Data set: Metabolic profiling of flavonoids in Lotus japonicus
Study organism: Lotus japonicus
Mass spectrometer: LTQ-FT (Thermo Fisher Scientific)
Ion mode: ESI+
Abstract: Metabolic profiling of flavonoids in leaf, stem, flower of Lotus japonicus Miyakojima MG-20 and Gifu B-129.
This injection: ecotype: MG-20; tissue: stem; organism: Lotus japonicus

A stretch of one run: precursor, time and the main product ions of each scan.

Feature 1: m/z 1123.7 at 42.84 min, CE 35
[
1065.7,"100"
1066.6,"59"
1105.7,"23"
1067.7,"20"
1106.7,"16"
994.6,"7"
1107.7,"5"
995.6,"5"
1037.6,"3"
863.5,"3"
1038.7,"3"
1095.8,"3"
1096.6,"3"
1061.8,"2"
864.5,"2"
898.6,"2"
996.5,"2"
1039.8,"1"
]

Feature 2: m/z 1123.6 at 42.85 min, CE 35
[
1065.6,"100"
1066.6,"60"
1105.7,"22"
1067.7,"19"
1106.7,"15"
994.6,"7"
995.7,"5"
1107.6,"4"
1095.5,"3"
1037.8,"3"
863.5,"3"
1038.7,"2"
1096.8,"2"
948.6,"1"
864.6,"1"
996.6,"1"
1061.6,"1"
898.5,"1"
]

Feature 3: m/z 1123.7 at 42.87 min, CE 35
[
1065.6,"100"
1066.6,"64"
1105.6,"24"
1067.6,"21"
1106.6,"16"
994.6,"9"
1107.6,"5"
995.6,"5"
1095.6,"4"
1096.7,"3"
1037.7,"3"
1038.7,"3"
863.4,"2"
898.5,"2"
864.6,"2"
1061.7,"2"
1078.6,"1"
899.6,"1"
]

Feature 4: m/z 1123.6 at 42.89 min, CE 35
[
1065.6,"100"
1066.7,"60"
1105.6,"21"
1067.7,"21"
1106.7,"14"
994.5,"6"
1107.8,"5"
995.6,"4"
1037.7,"4"
1096.7,"3"
1095.7,"3"
863.5,"2"
898.7,"2"
1038.7,"2"
864.5,"2"
948.7,"1"
966.6,"1"
1097.7,"1"
]

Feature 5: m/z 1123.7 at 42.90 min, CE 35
[
1065.6,"100"
1066.6,"62"
1105.6,"24"
1067.7,"19"
1106.7,"16"
994.6,"8"
1107.7,"5"
995.6,"5"
1095.6,"4"
1037.6,"3"
1038.7,"3"
863.6,"3"
1096.8,"2"
898.6,"1"
996.7,"1"
1062.6,"1"
1061.7,"1"
]

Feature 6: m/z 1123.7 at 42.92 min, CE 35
[
1065.6,"100"
1066.7,"59"
1105.7,"25"
1067.7,"16"
1106.7,"14"
994.6,"8"
1107.7,"5"
995.6,"5"
1095.6,"4"
1037.7,"4"
863.4,"4"
1038.7,"3"
1096.8,"2"
864.5,"2"
1061.6,"2"
948.7,"1"
898.6,"1"
1062.7,"1"
]

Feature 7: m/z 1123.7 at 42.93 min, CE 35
[
1065.6,"100"
1066.7,"62"
1105.6,"22"
1067.6,"16"
1106.7,"15"
994.6,"7"
1107.7,"5"
995.6,"4"
1095.5,"3"
1037.6,"3"
1038.6,"3"
1096.7,"2"
863.5,"2"
1061.7,"2"
996.5,"1"
899.6,"1"
898.6,"1"
864.6,"1"
]

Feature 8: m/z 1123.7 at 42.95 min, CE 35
[
1065.6,"100"
1066.6,"58"
1067.6,"21"
1105.7,"21"
1106.7,"14"
994.5,"6"
1107.8,"4"
1037.7,"4"
995.6,"4"
1095.6,"3"
1038.6,"3"
863.4,"3"
1096.7,"2"
898.6,"2"
1061.6,"1"
864.6,"1"
1062.8,"1"
899.5,"1"
]

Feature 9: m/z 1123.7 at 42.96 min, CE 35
[
1065.7,"100"
1066.6,"62"
1105.7,"24"
1067.7,"19"
1106.7,"14"
994.6,"7"
1107.7,"6"
1037.7,"4"
995.6,"4"
1095.5,"3"
863.5,"3"
1038.6,"2"
1096.7,"2"
1061.6,"2"
864.5,"1"
996.7,"1"
948.6,"1"
899.6,"1"
]

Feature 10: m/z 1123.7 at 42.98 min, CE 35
[
1065.6,"100"
1066.6,"63"
1105.6,"22"
1067.6,"19"
1106.6,"16"
994.5,"7"
1107.7,"6"
995.6,"4"
1095.6,"3"
1037.7,"3"
1096.6,"3"
1038.8,"3"
863.4,"2"
898.6,"2"
996.7,"2"
864.6,"1"
1061.8,"1"
948.6,"1"
]

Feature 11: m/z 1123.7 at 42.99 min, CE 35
[
1065.6,"100"
1066.6,"58"
1105.6,"22"
1067.7,"20"
1106.6,"14"
994.6,"8"
995.6,"5"
1107.7,"4"
1095.6,"4"
1037.7,"3"
1038.6,"3"
1096.6,"2"
1061.7,"2"
864.5,"2"
863.5,"2"
898.6,"2"
948.5,"1"
1039.6,"1"
]

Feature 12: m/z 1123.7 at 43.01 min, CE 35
[
1065.6,"100"
1066.6,"57"
1105.7,"23"
1067.7,"18"
1106.6,"15"
994.6,"7"
1107.6,"5"
995.6,"5"
1037.6,"3"
1095.6,"3"
1038.6,"3"
863.5,"2"
1096.6,"2"
898.7,"2"
948.6,"1"
864.5,"1"
996.6,"1"
949.8,"1"
]

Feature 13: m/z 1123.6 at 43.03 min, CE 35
[
1065.6,"100"
1066.6,"60"
1105.6,"25"
1067.7,"22"
1106.6,"15"
994.5,"8"
1107.7,"5"
1095.7,"4"
995.7,"4"
1037.7,"3"
1096.5,"2"
898.7,"2"
863.5,"2"
1038.8,"2"
996.6,"2"
899.5,"2"
949.6,"1"
948.5,"1"
]

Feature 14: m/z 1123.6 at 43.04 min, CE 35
[
1065.6,"100"
1066.6,"59"
1105.6,"20"
1067.7,"17"
1106.7,"16"
994.5,"6"
995.6,"5"
1107.8,"4"
1095.7,"3"
1037.6,"3"
863.5,"3"
1038.7,"2"
1096.7,"2"
1061.8,"2"
898.6,"2"
881.2,"2"
864.7,"1"
967.7,"1"
]

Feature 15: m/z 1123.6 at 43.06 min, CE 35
[
1065.6,"100"
1066.7,"58"
1105.7,"23"
1067.6,"17"
1106.7,"14"
994.6,"8"
1107.7,"5"
995.5,"4"
1095.7,"4"
863.4,"3"
1037.6,"3"
898.6,"2"
948.6,"2"
1038.8,"2"
1096.6,"2"
864.5,"2"
996.6,"1"
949.8,"1"
]

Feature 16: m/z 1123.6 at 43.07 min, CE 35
[
1065.6,"100"
1066.7,"57"
1105.6,"23"
1067.6,"17"
1106.7,"15"
994.6,"7"
995.6,"4"
1107.7,"4"
1037.6,"4"
1095.7,"4"
1096.7,"2"
1038.5,"2"
863.5,"2"
898.5,"2"
1061.8,"2"
864.6,"2"
996.7,"1"
]

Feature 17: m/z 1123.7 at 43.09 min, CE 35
[
1065.6,"100"
1066.6,"65"
1105.6,"24"
1067.6,"20"
1106.6,"16"
994.6,"7"
1107.6,"6"
995.6,"6"
1037.6,"4"
1095.7,"3"
1038.6,"2"
1096.7,"2"
863.4,"2"
1061.7,"1"
898.5,"1"
881.4,"1"
996.8,"1"
864.5,"1"
]

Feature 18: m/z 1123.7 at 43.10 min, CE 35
[
1065.6,"100"
1066.7,"56"
1105.6,"20"
1067.6,"19"
1106.6,"18"
994.6,"8"
1107.7,"4"
1095.6,"4"
995.6,"4"
1037.8,"3"
1038.7,"3"
863.6,"2"
948.5,"2"
1096.7,"2"
996.6,"2"
1039.6,"2"
864.6,"1"
898.7,"1"
]

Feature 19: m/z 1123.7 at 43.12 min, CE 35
[
1065.7,"100"
1066.6,"58"
1105.6,"24"
1067.7,"18"
1106.7,"16"
994.5,"6"
1107.8,"6"
995.5,"4"
1037.7,"3"
1095.7,"3"
863.4,"3"
1038.7,"3"
1096.6,"2"
898.5,"2"
948.7,"1"
996.6,"1"
864.4,"1"
881.5,"1"
]

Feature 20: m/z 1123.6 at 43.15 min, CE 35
[
1065.6,"100"
1066.7,"63"
1105.6,"24"
1067.8,"17"
1106.7,"15"
994.5,"7"
995.6,"5"
1107.7,"4"
1095.7,"3"
863.5,"3"
1037.7,"3"
1038.7,"2"
1061.7,"2"
1096.7,"2"
948.6,"1"
996.6,"1"
864.6,"1"
898.5,"1"
]

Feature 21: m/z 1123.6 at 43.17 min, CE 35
[
1065.6,"100"
1066.6,"61"
1105.6,"22"
1067.6,"17"
1106.6,"16"
1107.7,"6"
994.5,"5"
995.6,"4"
1037.6,"4"
863.5,"3"
1095.6,"3"
864.5,"2"
1096.7,"2"
1038.8,"2"
948.6,"1"
996.5,"1"
1061.7,"1"
949.7,"1"
]

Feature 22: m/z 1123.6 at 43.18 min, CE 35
[
1065.6,"100"
1066.6,"71"
1105.7,"24"
1067.7,"20"
1106.6,"12"
994.6,"7"
1107.6,"5"
995.6,"4"
1037.6,"4"
1095.6,"4"
863.3,"3"
1038.7,"3"
1096.6,"2"
898.7,"2"
864.6,"2"
1062.7,"1"
1021.8,"1"
1061.8,"1"
]

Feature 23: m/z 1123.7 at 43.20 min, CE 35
[
1065.6,"100"
1066.6,"66"
1105.6,"22"
1067.6,"21"
1106.6,"15"
994.6,"9"
1107.7,"7"
1095.7,"5"
1037.8,"5"
995.6,"5"
863.5,"2"
1096.7,"2"
898.3,"2"
996.6,"2"
1038.7,"1"
864.5,"1"
949.7,"1"
]

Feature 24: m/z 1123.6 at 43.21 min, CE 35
[
1065.6,"100"
1066.6,"56"
1105.6,"25"
1067.6,"18"
1106.6,"15"
994.6,"8"
1107.7,"5"
1037.6,"4"
995.6,"3"
1095.5,"3"
863.5,"3"
1096.7,"2"
948.6,"2"
1038.6,"2"
1061.7,"1"
864.5,"1"
898.5,"1"
]

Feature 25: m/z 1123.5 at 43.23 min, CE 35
[
1065.6,"100"
1066.6,"59"
1105.6,"25"
1067.6,"15"
1106.6,"13"
994.6,"6"
995.6,"4"
1107.8,"4"
1037.6,"4"
1095.5,"4"
1096.7,"3"
1038.7,"3"
864.6,"2"
863.5,"2"
948.7,"2"
1061.7,"2"
898.5,"1"
881.6,"1"
]

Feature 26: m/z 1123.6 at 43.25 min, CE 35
[
1065.7,"100"
1066.6,"60"
1105.7,"23"
1067.6,"18"
1106.6,"16"
994.6,"8"
1107.6,"4"
995.6,"4"
1037.6,"4"
863.5,"3"
1095.7,"3"
1096.7,"3"
1038.6,"2"
898.6,"2"
864.5,"1"
948.6,"1"
1061.7,"1"
]

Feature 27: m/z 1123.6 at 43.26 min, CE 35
[
1065.6,"100"
1066.6,"71"
1105.6,"26"
1067.8,"19"
1106.6,"16"
994.6,"9"
1107.7,"7"
995.5,"4"
1037.7,"4"
1095.6,"4"
1038.6,"3"
1096.7,"2"
863.5,"2"
898.5,"2"
996.6,"1"
864.6,"1"
1062.7,"1"
1039.7,"1"
]

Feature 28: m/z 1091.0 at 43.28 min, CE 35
[
945.1,"100"
615.3,"50"
457.4,"29"
439.3,"29"
764.9,"27"
421.4,"21"
597.4,"21"
579.4,"18"
783.0,"10"
571.2,"9"
632.9,"8"
753.2,"8"
926.6,"7"
589.3,"7"
928.7,"6"
911.1,"5"
729.4,"5"
764.2,"5"
]

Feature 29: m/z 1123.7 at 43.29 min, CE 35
[
1065.6,"100"
1066.6,"60"
1105.6,"24"
1067.6,"18"
1106.6,"14"
994.6,"8"
1107.7,"6"
995.6,"4"
1038.7,"3"
1095.5,"3"
1037.6,"3"
863.6,"2"
898.7,"2"
1096.7,"2"
1061.9,"2"
948.7,"2"
864.6,"1"
996.7,"1"
]

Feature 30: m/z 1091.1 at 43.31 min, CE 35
[
945.2,"100"
615.4,"48"
439.3,"28"
765.0,"26"
597.4,"25"
421.4,"23"
457.3,"21"
614.7,"10"
944.6,"9"
588.9,"9"
571.4,"8"
764.4,"8"
553.4,"8"
753.1,"7"
747.0,"7"
633.2,"6"
579.3,"6"
796.9,"6"
]

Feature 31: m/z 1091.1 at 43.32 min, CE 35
[
945.1,"100"
615.3,"53"
764.8,"30"
439.4,"28"
421.3,"23"
597.2,"21"
457.2,"19"
588.8,"13"
633.0,"12"
579.3,"9"
753.2,"9"
571.1,"9"
783.0,"7"
553.3,"6"
797.0,"5"
747.2,"5"
929.0,"5"
606.8,"4"
]

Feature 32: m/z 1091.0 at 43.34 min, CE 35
[
945.0,"100"
615.2,"52"
439.3,"32"
764.9,"30"
421.4,"22"
597.2,"19"
457.2,"19"
752.9,"9"
633.1,"9"
589.0,"8"
570.9,"7"
579.3,"6"
783.1,"6"
929.2,"6"
423.4,"5"
552.9,"4"
729.1,"4"
403.4,"4"
]

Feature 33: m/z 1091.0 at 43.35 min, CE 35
[
945.2,"100"
615.2,"58"
439.3,"36"
421.4,"33"
597.3,"27"
765.1,"25"
457.2,"20"
944.6,"11"
571.1,"11"
588.8,"11"
579.4,"11"
753.0,"10"
764.4,"9"
782.9,"8"
553.4,"8"
633.1,"8"
747.0,"8"
929.0,"6"
]

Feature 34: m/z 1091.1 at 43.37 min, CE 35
[
945.0,"100"
615.3,"43"
439.2,"28"
765.1,"21"
421.3,"21"
597.2,"20"
457.3,"17"
571.2,"8"
589.0,"7"
633.0,"6"
553.4,"6"
764.3,"6"
579.5,"5"
782.9,"5"
753.1,"4"
729.3,"4"
614.6,"3"
752.5,"3"
]

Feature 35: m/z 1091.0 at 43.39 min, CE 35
[
945.1,"100"
615.2,"55"
439.3,"39"
597.2,"30"
421.3,"27"
765.0,"25"
457.3,"23"
589.1,"9"
753.1,"7"
782.9,"7"
633.0,"7"
579.1,"6"
929.0,"6"
571.5,"6"
729.4,"5"
764.3,"4"
381.2,"4"
621.3,"4"
]

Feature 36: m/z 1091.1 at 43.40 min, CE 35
[
945.1,"100"
615.3,"43"
439.3,"32"
421.4,"22"
597.2,"19"
765.1,"16"
457.2,"14"
589.1,"9"
764.3,"9"
753.0,"9"
632.8,"8"
782.8,"7"
579.3,"6"
553.3,"5"
423.4,"5"
571.4,"5"
614.6,"4"
747.3,"4"
]

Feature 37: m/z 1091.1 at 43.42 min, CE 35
[
945.0,"100"
615.2,"48"
439.3,"28"
421.4,"23"
764.9,"23"
597.2,"20"
457.3,"16"
589.0,"10"
753.1,"8"
632.9,"8"
782.7,"5"
553.2,"5"
579.3,"5"
928.8,"5"
571.5,"4"
570.8,"4"
747.2,"4"
621.2,"4"
]

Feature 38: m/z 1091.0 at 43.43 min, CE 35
[
945.1,"100"
615.3,"48"
439.3,"31"
597.4,"23"
421.4,"23"
765.1,"20"
457.2,"17"
589.0,"11"
753.1,"11"
579.3,"10"
571.3,"8"
553.2,"6"
782.9,"6"
764.4,"6"
729.3,"5"
633.1,"5"
423.4,"5"
621.1,"5"
]

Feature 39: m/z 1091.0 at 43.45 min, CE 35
[
945.1,"100"
615.3,"42"
439.3,"29"
764.8,"24"
597.3,"20"
421.4,"19"
457.3,"15"
571.2,"10"
632.9,"7"
579.3,"7"
753.0,"6"
782.9,"5"
929.1,"5"
552.9,"5"
589.1,"5"
614.7,"4"
423.4,"3"
621.3,"3"
]

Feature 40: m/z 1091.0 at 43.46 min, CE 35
[
945.2,"100"
615.2,"46"
439.4,"34"
764.8,"28"
421.3,"25"
597.4,"18"
457.3,"14"
588.8,"12"
753.1,"9"
571.2,"8"
579.4,"8"
633.3,"8"
782.8,"7"
596.8,"4"
797.1,"4"
553.5,"4"
929.0,"4"
747.4,"4"
]

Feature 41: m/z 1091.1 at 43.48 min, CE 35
[
945.1,"100"
615.3,"46"
439.3,"31"
421.4,"27"
597.3,"24"
765.0,"24"
457.2,"20"
752.9,"9"
571.0,"9"
589.0,"9"
579.3,"7"
632.8,"7"
783.0,"7"
614.6,"6"
423.4,"6"
929.0,"5"
553.3,"5"
729.3,"5"
]

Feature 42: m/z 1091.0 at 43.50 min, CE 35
[
945.1,"100"
615.2,"44"
439.4,"28"
597.2,"26"
421.5,"25"
764.9,"24"
457.2,"20"
588.9,"13"
571.1,"10"
753.0,"10"
553.3,"8"
579.4,"7"
783.1,"5"
621.2,"5"
423.4,"5"
747.1,"5"
729.0,"4"
633.0,"4"
]

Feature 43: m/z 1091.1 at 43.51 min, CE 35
[
945.1,"100"
615.4,"43"
439.3,"36"
421.4,"26"
597.3,"22"
764.9,"22"
457.3,"14"
588.9,"12"
579.4,"9"
571.1,"8"
614.8,"8"
753.2,"7"
423.4,"7"
633.1,"7"
553.3,"6"
783.2,"5"
796.8,"4"
729.3,"4"
]

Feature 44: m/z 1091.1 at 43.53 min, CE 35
[
945.0,"100"
615.3,"54"
439.2,"26"
764.8,"24"
421.3,"21"
597.2,"19"
457.3,"12"
753.0,"11"
589.1,"9"
633.0,"9"
579.3,"8"
571.3,"8"
928.8,"7"
782.8,"6"
553.3,"4"
729.4,"3"
747.3,"3"
585.3,"3"
]

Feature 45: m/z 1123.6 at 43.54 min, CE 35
[
1065.6,"100"
1066.7,"60"
1105.7,"25"
1067.6,"21"
1106.7,"15"
994.7,"8"
1107.8,"5"
1095.7,"4"
1037.6,"4"
995.7,"3"
1038.8,"3"
863.4,"3"
1096.6,"2"
1039.7,"1"
1061.8,"1"
948.6,"1"
1097.7,"1"
898.6,"1"
]

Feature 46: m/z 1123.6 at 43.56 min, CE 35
[
1065.6,"100"
1066.6,"62"
1105.6,"21"
1067.6,"16"
1106.6,"16"
994.6,"6"
1107.7,"6"
1095.7,"4"
995.6,"3"
1037.7,"2"
863.4,"2"
1096.6,"2"
1038.7,"2"
948.7,"1"
898.5,"1"
864.5,"1"
1061.7,"1"
]

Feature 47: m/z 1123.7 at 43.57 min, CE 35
[
1065.7,"100"
1066.6,"65"
1105.7,"25"
1067.7,"23"
1106.6,"18"
994.6,"8"
1107.7,"5"
995.7,"5"
1095.6,"4"
1037.8,"4"
1096.7,"3"
898.5,"2"
864.5,"2"
863.4,"2"
1061.6,"2"
1038.8,"2"
948.8,"2"
996.7,"1"
]

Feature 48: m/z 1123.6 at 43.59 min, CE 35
[
1065.6,"100"
1066.6,"62"
1105.6,"23"
1067.6,"19"
1106.6,"15"
994.6,"7"
1107.8,"4"
995.6,"4"
1037.7,"4"
1095.6,"3"
863.4,"3"
1096.7,"2"
1038.6,"2"
864.6,"2"
1061.6,"2"
948.5,"1"
898.6,"1"
1039.7,"1"
]

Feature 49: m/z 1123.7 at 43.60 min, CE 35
[
1065.6,"100"
1066.6,"59"
1105.6,"21"
1067.6,"18"
1106.7,"14"
994.6,"6"
1107.6,"5"
995.6,"4"
1037.7,"4"
1038.7,"3"
898.6,"2"
1096.7,"2"
1095.6,"2"
863.6,"2"
864.6,"1"
996.7,"1"
948.6,"1"
1061.7,"1"
]

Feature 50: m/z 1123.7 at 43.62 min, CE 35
[
1065.6,"100"
1066.6,"67"
1105.7,"23"
1067.6,"19"
1106.7,"14"
995.6,"6"
994.6,"6"
1107.7,"6"
1037.6,"5"
1095.6,"4"
863.5,"3"
1038.6,"3"
898.6,"2"
1096.6,"2"
996.6,"1"
899.6,"1"
1062.7,"1"
]

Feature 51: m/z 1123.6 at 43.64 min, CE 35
[
1065.7,"100"
1066.6,"64"
1105.6,"24"
1067.6,"17"
1106.7,"14"
994.6,"8"
1107.8,"6"
995.6,"5"
1095.6,"4"
1037.6,"3"
863.5,"2"
948.8,"2"
1038.7,"2"
864.6,"1"
1096.6,"1"
1061.7,"1"
898.6,"1"
899.6,"1"
]

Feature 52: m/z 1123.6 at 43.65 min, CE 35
[
1065.6,"100"
1066.6,"61"
1105.6,"24"
1067.7,"16"
1106.7,"15"
994.6,"7"
1107.8,"6"
1095.6,"4"
995.6,"4"
1037.7,"4"
863.4,"3"
1096.6,"2"
1038.7,"2"
864.5,"2"
898.6,"1"
1061.6,"1"
899.7,"1"
1039.8,"1"
]

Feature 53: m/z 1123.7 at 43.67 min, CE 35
[
1065.6,"100"
1066.6,"60"
1105.6,"21"
1067.7,"20"
1106.7,"14"
994.6,"9"
1095.7,"5"
1107.6,"5"
995.6,"4"
1037.7,"4"
1096.8,"2"
863.4,"2"
1038.7,"2"
898.7,"2"
864.6,"2"
1061.6,"1"
996.6,"1"
1062.7,"1"
]

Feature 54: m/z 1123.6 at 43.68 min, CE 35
[
1065.6,"100"
1066.6,"59"
1105.6,"24"
1067.6,"18"
1106.6,"13"
994.6,"7"
1107.7,"5"
995.6,"4"
1037.6,"4"
898.6,"3"
1095.6,"3"
1038.6,"2"
1096.6,"2"
863.4,"2"
864.6,"2"
948.6,"2"
1061.8,"1"
881.3,"1"
]

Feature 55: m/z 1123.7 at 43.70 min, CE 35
[
1065.6,"100"
1066.7,"58"
1067.7,"21"
1105.6,"20"
1106.7,"15"
994.6,"7"
1107.7,"5"
995.6,"5"
1037.7,"4"
1038.6,"3"
1095.6,"2"
1096.6,"2"
863.5,"2"
996.6,"2"
1062.6,"2"
864.5,"1"
1061.6,"1"
948.6,"1"
]

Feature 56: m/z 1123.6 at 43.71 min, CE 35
[
1065.7,"100"
1066.6,"58"
1105.7,"22"
1067.7,"18"
1106.7,"15"
994.6,"8"
1107.7,"6"
1037.7,"3"
995.6,"3"
1095.6,"3"
863.5,"3"
1096.7,"2"
1038.8,"2"
996.7,"2"
966.7,"1"
864.5,"1"
949.6,"1"
898.6,"1"
]

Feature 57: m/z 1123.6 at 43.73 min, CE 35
[
1065.6,"100"
1066.6,"59"
1105.6,"22"
1067.6,"19"
1106.7,"14"
994.6,"6"
1107.7,"6"
995.6,"4"
1095.7,"4"
1037.6,"3"
1096.7,"3"
863.5,"3"
1038.6,"2"
898.4,"2"
864.6,"2"
1062.9,"1"
]

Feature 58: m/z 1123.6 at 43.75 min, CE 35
[
1065.6,"100"
1066.6,"63"
1105.7,"23"
1067.7,"18"
1106.7,"15"
994.6,"8"
1107.6,"5"
1037.7,"3"
995.6,"3"
1095.6,"3"
863.5,"2"
1096.6,"2"
864.5,"2"
898.5,"2"
996.8,"2"
948.7,"2"
1038.7,"2"
881.5,"1"
]

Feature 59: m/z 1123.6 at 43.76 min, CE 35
[
1065.6,"100"
1066.7,"62"
1105.6,"23"
1067.6,"19"
1106.7,"17"
994.5,"8"
1107.7,"5"
995.6,"4"
1037.7,"4"
1038.7,"3"
1096.7,"3"
1095.7,"3"
863.5,"3"
1062.8,"2"
864.5,"2"
996.6,"2"
898.7,"2"
948.6,"1"
]

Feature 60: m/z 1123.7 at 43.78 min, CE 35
[
1065.6,"100"
1066.6,"63"
1105.7,"21"
1067.6,"17"
1106.7,"14"
994.6,"8"
1107.6,"4"
995.5,"4"
1037.6,"3"
1038.6,"3"
1095.6,"3"
898.5,"2"
863.4,"2"
1096.6,"2"
996.7,"1"
864.6,"1"
]

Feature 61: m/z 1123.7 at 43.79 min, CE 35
[
1065.6,"100"
1066.6,"63"
1105.7,"24"
1067.7,"19"
1106.7,"16"
994.6,"8"
1107.7,"5"
995.7,"5"
1095.6,"4"
1037.7,"4"
1096.8,"3"
898.6,"2"
863.6,"2"
1038.7,"2"
948.6,"2"
1062.6,"1"
899.6,"1"
881.7,"1"
]

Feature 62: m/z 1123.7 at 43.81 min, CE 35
[
1065.6,"100"
1066.6,"58"
1105.6,"23"
1067.6,"21"
1106.6,"14"
994.6,"7"
995.6,"6"
1107.7,"5"
1095.6,"4"
1037.6,"3"
863.5,"3"
1096.6,"3"
1038.7,"2"
898.7,"2"
881.6,"1"
864.6,"1"
1062.8,"1"
1039.7,"1"
]

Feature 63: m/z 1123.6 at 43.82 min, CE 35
[
1065.6,"100"
1066.6,"56"
1105.6,"24"
1067.7,"20"
1106.6,"15"
994.5,"7"
1107.8,"5"
1037.6,"4"
995.6,"3"
1095.6,"3"
1096.6,"3"
1038.6,"2"
863.4,"2"
898.6,"2"
864.5,"2"
1061.8,"1"
996.7,"1"
948.7,"1"
]

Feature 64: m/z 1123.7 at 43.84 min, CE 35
[
1065.6,"100"
1066.6,"67"
1105.6,"23"
1067.6,"19"
1106.7,"15"
994.6,"5"
1107.8,"5"
995.7,"5"
1037.6,"3"
863.5,"3"
1095.6,"3"
1096.7,"2"
1038.6,"2"
898.5,"1"
881.6,"1"
949.7,"1"
864.5,"1"
767.6,"1"
]

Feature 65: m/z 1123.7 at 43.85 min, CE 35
[
1065.7,"100"
1066.6,"55"
1105.7,"22"
1067.7,"19"
1106.7,"15"
994.6,"7"
1107.7,"5"
1037.7,"4"
995.6,"4"
1095.7,"4"
1038.6,"2"
1096.7,"2"
863.6,"2"
898.5,"2"
864.5,"2"
1061.8,"1"
948.7,"1"
1039.6,"1"
]

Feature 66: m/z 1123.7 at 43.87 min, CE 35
[
1065.6,"100"
1066.6,"66"
1105.6,"24"
1067.6,"18"
1106.7,"15"
994.6,"7"
995.6,"5"
1107.7,"5"
1037.7,"4"
1095.6,"4"
1038.6,"3"
1096.7,"3"
863.5,"2"
898.6,"2"
899.6,"1"
1039.6,"1"
864.4,"1"
948.6,"1"
]

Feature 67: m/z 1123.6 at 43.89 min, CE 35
[
1065.6,"100"
1066.6,"57"
1105.6,"25"
1067.7,"17"
1106.7,"13"
994.6,"9"
1107.8,"5"
995.5,"4"
1037.5,"3"
1095.7,"3"
863.5,"3"
1038.7,"3"
1096.6,"3"
898.5,"2"
1062.7,"2"
864.7,"1"
1039.6,"1"
1097.8,"1"
]

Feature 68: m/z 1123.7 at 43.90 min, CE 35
[
1065.6,"100"
1066.6,"63"
1067.7,"21"
1105.6,"21"
1106.7,"15"
994.5,"7"
995.5,"4"
1107.8,"4"
1095.6,"4"
1037.6,"4"
863.4,"3"
1096.7,"3"
1038.6,"2"
898.5,"2"
864.5,"1"
948.5,"1"
1062.6,"1"
966.7,"1"
]

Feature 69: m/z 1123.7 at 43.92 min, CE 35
[
1065.7,"100"
1066.7,"62"
1105.7,"23"
1067.6,"22"
1106.7,"16"
994.6,"7"
1107.6,"6"
995.6,"5"
1037.6,"4"
1095.8,"3"
863.5,"3"
1038.7,"3"
864.5,"2"
898.7,"2"
1096.7,"2"
881.6,"1"
882.6,"1"
899.6,"1"
]

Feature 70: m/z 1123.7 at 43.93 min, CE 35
[
1065.6,"100"
1066.6,"59"
1105.7,"23"
1067.7,"16"
1106.6,"14"
994.6,"7"
1107.7,"6"
1037.6,"4"
995.6,"4"
863.4,"4"
1095.7,"3"
1038.5,"2"
898.5,"2"
899.5,"2"
1097.7,"2"
1039.6,"1"
948.6,"1"
1062.8,"1"
]

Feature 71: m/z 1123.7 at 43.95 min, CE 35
[
1065.7,"100"
1066.6,"62"
1105.7,"25"
1067.6,"23"
1106.7,"17"
994.5,"6"
1107.7,"5"
995.6,"5"
1037.7,"5"
1095.5,"3"
898.5,"3"
1038.7,"3"
1096.6,"3"
1061.6,"2"
863.5,"2"
881.5,"1"
864.5,"1"
899.6,"1"
]

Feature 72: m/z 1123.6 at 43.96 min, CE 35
[
1065.6,"100"
1066.6,"63"
1105.6,"22"
1067.7,"19"
1106.6,"15"
994.6,"8"
1107.7,"4"
1037.7,"4"
1095.7,"3"
863.5,"3"
995.7,"3"
1038.7,"2"
1096.7,"2"
948.6,"2"
898.6,"2"
1061.7,"1"
996.7,"1"
]

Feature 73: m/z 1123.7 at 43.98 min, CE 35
[
1065.6,"100"
1066.6,"61"
1105.6,"24"
1067.6,"22"
1106.6,"18"
1107.7,"7"
994.6,"7"
995.6,"4"
1095.6,"4"
1037.6,"3"
863.4,"3"
1038.6,"2"
898.6,"2"
1096.6,"2"
1061.8,"1"
948.6,"1"
881.5,"1"
1097.6,"1"
]

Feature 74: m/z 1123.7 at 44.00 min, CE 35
[
1065.7,"100"
1066.6,"59"
1105.7,"23"
1067.7,"18"
1106.6,"15"
994.6,"8"
995.7,"5"
1107.6,"5"
1037.6,"3"
1095.6,"3"
1038.7,"3"
863.4,"2"
898.6,"2"
1096.7,"2"
864.5,"2"
1061.8,"2"
996.7,"1"
899.7,"1"
]
